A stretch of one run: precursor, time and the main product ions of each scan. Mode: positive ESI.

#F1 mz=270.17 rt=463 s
Ion m/z	height
252.026	100
226.107	22
224.053	19
210.108	18
234.130	16
182.235	13
253.060	12
242.054	11
192.018	8
196.074	7
148.948	6
255.060	6
202.167	6
155.986	5

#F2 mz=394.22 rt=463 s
Ion m/z	height
376.182	100
334.120	32
377.110	18
348.059	16
350.120	16
358.190	13
362.168	10
332.218	10
349.079	8
335.208	5
359.034	5
330.142	5
366.138	5
182.223	4

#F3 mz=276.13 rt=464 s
Ion m/z	height
258.101	100
230.104	22
232.153	14
248.134	13
259.053	12
216.125	10
234.046	7
214.092	7
257.229	7
231.091	6
217.124	6
188.197	6
246.172	5
204.029	5

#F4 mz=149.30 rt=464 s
Ion m/z	height
130.951	100
72.906	84
116.885	32
121.004	17
122.088	12
93.102	8
58.933	6
104.082	5
132.086	4
86.920	3
134.095	3
134.919	2
107.060	2

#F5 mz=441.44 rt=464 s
Ion m/z	height
423.007	100
424.114	69
405.109	17
397.127	16
395.114	14
406.207	12
398.267	11
379.101	9
396.147	9
382.204	8
409.185	7
380.085	6
413.275	5
362.149	5

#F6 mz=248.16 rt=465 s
Ion m/z	height
230.035	100
202.028	33
231.114	16
198.071	10
220.105	10
204.153	10
206.164	6
203.097	6
192.055	5
188.054	5
215.982	5
187.144	5
189.078	5
205.181	4

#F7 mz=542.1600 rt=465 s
Ion m/z	height
524.136	100
525.084	31
523.168	25
498.140	20
497.162	16
506.199	15
507.023	12
509.976	7
496.100	6
481.245	5
480.161	5
479.200	5
495.328	5
533.149	4

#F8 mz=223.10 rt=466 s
Ion m/z	height
205.089	100
147.965	81
204.001	77
129.967	32
149.022	29
115.995	27
87.947	24
130.985	14
177.120	13
97.944	10
180.042	10
181.006	9
206.068	9
195.045	7

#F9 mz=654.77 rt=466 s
Ion m/z	height
637.154	100
636.168	98
610.167	19
619.092	18
618.067	17
645.158	15
592.321	12
645.864	12
609.086	12
608.115	10
638.057	10
593.179	7
610.979	7
601.190	7

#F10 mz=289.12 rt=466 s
Ion m/z	height
271.114	100
230.088	30
243.084	29
270.130	26
245.048	16
272.045	14
229.107	12
261.022	11
244.185	9
186.082	9
259.173	8
246.257	8
173.166	8
253.174	8

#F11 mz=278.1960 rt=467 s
Ion m/z	height
174.160	100
236.141	21
260.069	13
156.089	7
218.149	2

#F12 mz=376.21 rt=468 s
Ion m/z	height
358.247	100
314.227	39
359.136	31
330.154	15
357.198	10
332.121	9
315.201	8
331.165	7
340.241	6
341.023	5
348.219	5
192.145	4
312.234	3
286.139	3

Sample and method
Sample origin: Ircinia campana
MS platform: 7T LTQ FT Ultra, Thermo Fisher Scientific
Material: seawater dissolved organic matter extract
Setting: near-shore hard bottom reef
Treatment: exhalent seawater
Method: reverse phase LC, positive ESI, FT-ICR
Data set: MetaboLights MTBLS281 - GNPS Sponge exhalent seawater contains a unique chemical profile of dissolved organic matter
Repository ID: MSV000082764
